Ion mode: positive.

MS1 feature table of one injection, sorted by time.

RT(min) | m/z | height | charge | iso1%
7.70 | 157.998 | 9.7e0 | - | -
7.71 | 239.071 | 1.7e1 | - | -
7.73 | 112.014 | 3.8e1 | - | -
7.75 | 158.001 | 1.6e1 | - | -
7.75 | 113.019 | 7.1e0 | - | -
7.75 | 141.956 | 4.4e1 | - | -
7.76 | 145.936 | 1.9e1 | - | -
7.78 | 100.506 | 2.5e1 | - | -
7.79 | 303.877 | 1.5e1 | - | -
7.80 | 112.956 | 2.1e1 | - | -
7.80 | 143.956 | 1.8e1 | - | -
7.81 | 169.977 | 1.7e1 | - | -
7.81 | 172.975 | 1.0e1 | - | -
7.81 | 110.016 | 2.4e1 | - | -
7.81 | 142.963 | 7.5e0 | - | -
7.85 | 113.012 | 1.0e1 | - | -
7.86 | 518.121 | 7.4e0 | - | -
7.86 | 115.965 | 1.7e1 | - | -
7.86 | 157.998 | 1.5e1 | - | -
7.87 | 114.970 | 1.6e1 | - | -
7.87 | 303.879 | 9.1e0 | - | -
7.88 | 145.929 | 2.4e1 | - | -
7.88 | 102.014 | 8.1e0 | - | -
7.90 | 117.959 | 9.1e0 | - | -
7.90 | 153.970 | 9.1e0 | - | -
7.91 | 156.964 | 1.3e1 | - | -
7.91 | 524.250 | 8.1e0 | - | -
7.91 | 602.349 | 2.5e1 | - | -
7.92 | 607.294 | 5.3e1 | - | -
7.92 | 126.957 | 9.3e0 | - | -
7.93 | 301.250 | 5.2e1 | - | -
7.94 | 639.237 | 4.6e1 | - | -
7.94 | 112.014 | 4.5e1 | - | -
7.94 | 143.956 | 1.5e1 | - | -
7.94 | 149.949 | 1.1e1 | - | -
7.95 | 639.246 | 4.1e1 | - | -
7.95 | 608.306 | 1.7e1 | 1 | 51
7.96 | 138.970 | 8.1e0 | - | -
7.98 | 115.964 | 1.8e1 | - | -
7.98 | 111.516 | 1.2e1 | - | -
8.01 | 141.956 | 3.7e1 | - | -
8.02 | 186.956 | 6.0e1 | - | -
8.02 | 147.967 | 9.8e0 | - | -
8.03 | 100.508 | 2.2e1 | - | -
8.03 | 139.989 | 1.8e1 | - | -
8.04 | 283.236 | 1.2e1 | - | -
8.04 | 126.970 | 8.1e0 | - | -
8.05 | 301.241 | 1.7e1 | - | -
8.08 | 115.962 | 2.4e1 | - | -
8.08 | 110.017 | 2.9e1 | - | -
8.08 | 112.516 | 7.1e0 | - | -
8.09 | 114.971 | 1.9e1 | - | -
8.10 | 112.012 | 3.9e1 | - | -
8.15 | 171.996 | 1.1e1 | - | -
8.16 | 169.974 | 2.0e1 | - | -
8.16 | 139.984 | 1.9e1 | - | -
8.17 | 157.995 | 1.6e1 | - | -
8.18 | 186.958 | 5.6e1 | - | -
8.19 | 112.959 | 1.7e1 | - | -
8.19 | 100.010 | 8.9e0 | - | -
8.19 | 111.514 | 8.1e0 | - | -
8.19 | 100.506 | 2.8e1 | - | -
8.19 | 145.929 | 2.0e1 | - | -
8.20 | 139.987 | 2.2e1 | - | -
8.20 | 171.989 | 1.5e1 | - | -
8.22 | 147.968 | 8.1e0 | - | -
8.23 | 186.953 | 6.6e1 | - | -
8.23 | 117.962 | 1.1e1 | - | -
8.24 | 159.962 | 1.4e1 | - | -
8.24 | 113.014 | 9.1e0 | - | -
8.26 | 115.963 | 2.6e1 | - | -
8.27 | 143.962 | 1.5e1 | - | -
8.29 | 114.971 | 1.9e1 | - | -
8.29 | 112.955 | 1.7e1 | - | -
8.30 | 154.982 | 1.4e1 | - | -
8.30 | 157.076 | 8.1e0 | - | -
8.30 | 145.925 | 2.4e1 | - | -
8.31 | 112.512 | 1.0e1 | - | -
8.33 | 144.988 | 9.8e0 | - | -
8.35 | 228.196 | 2.4e1 | - | -
8.35 | 169.976 | 2.2e1 | - | -
8.35 | 176.973 | 8.1e0 | - | -
8.35 | 112.013 | 4.6e1 | - | -
8.38 | 111.516 | 1.8e1 | - | -
8.39 | 143.954 | 1.7e1 | - | -
8.39 | 145.929 | 1.6e1 | - | -
8.39 | 159.965 | 1.0e1 | - | -
8.40 | 241.883 | 2.4e1 | - | -
8.40 | 171.988 | 1.9e1 | - | -
8.40 | 154.988 | 1.5e1 | - | -
8.41 | 165.980 | 8.1e0 | - | -
8.43 | 111.985 | 2.7e1 | - | -
8.45 | 145.927 | 2.7e1 | - | -
8.45 | 115.965 | 2.3e1 | - | -
8.45 | 112.959 | 2.1e1 | - | -
8.46 | 303.877 | 1.1e1 | - | -
8.47 | 112.515 | 7.1e0 | - | -
8.48 | 186.956 | 6.2e1 | - | -
8.48 | 258.890 | 1.6e1 | - | -
8.48 | 102.029 | 7.1e0 | - | -
8.49 | 154.966 | 8.9e0 | - | -
8.50 | 141.956 | 5.2e1 | - | -
8.50 | 157.083 | 1.1e1 | - | -
8.51 | 265.103 | 2.2e1 | - | -
8.52 | 111.982 | 3.1e1 | - | -
8.52 | 100.507 | 3.1e1 | - | -
8.54 | 199.985 | 8.1e0 | - | -
8.55 | 111.519 | 1.5e1 | - | -
8.57 | 112.954 | 1.8e1 | - | -
8.57 | 110.016 | 3.0e1 | - | -
8.57 | 171.991 | 1.9e1 | - | -
8.57 | 142.962 | 9.1e0 | - | -
8.58 | 172.976 | 1.0e1 | - | -
8.59 | 171.988 | 1.3e1 | - | -
8.61 | 159.961 | 2.0e1 | - | -
8.61 | 138.975 | 8.5e0 | - | -
8.62 | 112.013 | 5.5e1 | - | -
8.63 | 156.971 | 1.8e1 | - | -
8.63 | 169.971 | 1.3e1 | - | -
8.63 | 157.999 | 1.3e1 | - | -
8.64 | 112.959 | 2.3e1 | - | -
8.64 | 110.018 | 2.0e1 | - | -
8.64 | 114.969 | 1.5e1 | - | -
8.65 | 143.959 | 2.0e1 | - | -
8.66 | 303.885 | 1.2e1 | - | -
8.68 | 130.002 | 1.2e1 | - | -
8.68 | 142.990 | 1.2e1 | - | -
8.69 | 141.959 | 5.1e1 | - | -
8.70 | 186.954 | 6.1e1 | 1 | 9
8.72 | 140.999 | 1.0e1 | - | -
8.74 | 149.954 | 7.1e0 | - | -
8.75 | 130.964 | 6.4e1 | - | -
8.75 | 156.961 | 1.1e1 | - | -
8.75 | 101.066 | 9.3e0 | - | -
8.77 | 153.980 | 9.2e0 | - | -
8.77 | 125.965 | 9.1e0 | - | -
8.78 | 165.985 | 7.5e0 | - | -
8.79 | 110.017 | 2.9e1 | - | -
8.79 | 258.888 | 1.3e1 | - | -
8.80 | 139.984 | 2.2e1 | - | -
8.82 | 124.959 | 8.1e0 | - | -
8.83 | 145.926 | 1.7e1 | - | -
8.83 | 114.966 | 1.1e1 | - | -
8.87 | 141.957 | 5.6e1 | - | -
8.87 | 129.949 | 1.0e1 | - | -
8.87 | 153.978 | 1.0e1 | - | -
8.88 | 241.883 | 2.1e1 | - | -
8.88 | 111.517 | 1.9e1 | - | -
8.90 | 288.283 | 1.0e1 | - | -
8.90 | 142.993 | 8.8e0 | - | -
8.91 | 111.981 | 3.7e1 | - | -
8.93 | 171.988 | 1.4e1 | - | -
8.94 | 143.955 | 1.8e1 | - | -
8.96 | 115.961 | 2.3e1 | - | -
8.96 | 223.990 | 8.1e0 | - | -
8.97 | 186.959 | 5.6e1 | - | -
8.97 | 169.973 | 1.8e1 | - | -
8.97 | 114.972 | 1.4e1 | - | -
8.98 | 303.883 | 1.6e1 | - | -
8.98 | 100.011 | 1.1e1 | - | -
8.98 | 113.015 | 9.1e0 | - | -
9.00 | 115.965 | 2.7e1 | - | -
9.00 | 143.959 | 2.0e1 | - | -
9.00 | 159.964 | 1.8e1 | - | -
9.01 | 113.010 | 1.2e1 | - | -
9.01 | 154.983 | 1.2e1 | - | -
9.02 | 111.982 | 2.7e1 | - | -
9.03 | 100.509 | 2.0e1 | - | -
9.04 | 156.965 | 1.7e1 | - | -
9.04 | 165.977 | 1.2e1 | - | -
9.05 | 112.955 | 1.8e1 | - | -
9.05 | 258.886 | 1.7e1 | - | -
9.06 | 245.864 | 9.1e0 | - | -
9.06 | 114.961 | 8.2e0 | - | -
9.07 | 267.119 | 4.3e1 | - | -
9.07 | 366.038 | 1.5e1 | - | -
9.07 | 101.067 | 1.1e1 | - | -
9.08 | 404.206 | 6.1e1 | - | -
9.08 | 795.331 | 4.3e1 | - | -
9.08 | 486.095 | 3.4e1 | - | -
9.08 | 281.103 | 2.9e1 | - | -
9.08 | 489.095 | 2.0e1 | - | -
9.09 | 425.132 | 2.9e1 | - | -
9.09 | 489.107 | 2.1e1 | - | -
9.09 | 796.299 | 1.6e1 | - | -
9.10 | 466.213 | 5.8e1 | - | -
9.10 | 182.982 | 1.6e1 | - | -
9.11 | 106.069 | 8.1e0 | - | -
9.12 | 115.965 | 2.2e1 | - | -
9.12 | 144.972 | 8.1e0 | - | -
9.13 | 143.956 | 2.0e1 | - | -
9.13 | 112.516 | 9.1e0 | - | -
9.15 | 410.154 | 3.7e1 | - | -
9.15 | 389.180 | 2.7e1 | - | -
9.16 | 114.968 | 1.0e1 | - | -
9.16 | 137.992 | 9.1e0 | - | -
9.16 | 147.967 | 7.1e0 | - | -
9.17 | 159.961 | 1.6e1 | - | -
9.18 | 187.964 | 7.1e0 | - | -
9.18 | 102.029 | 8.0e0 | - | -
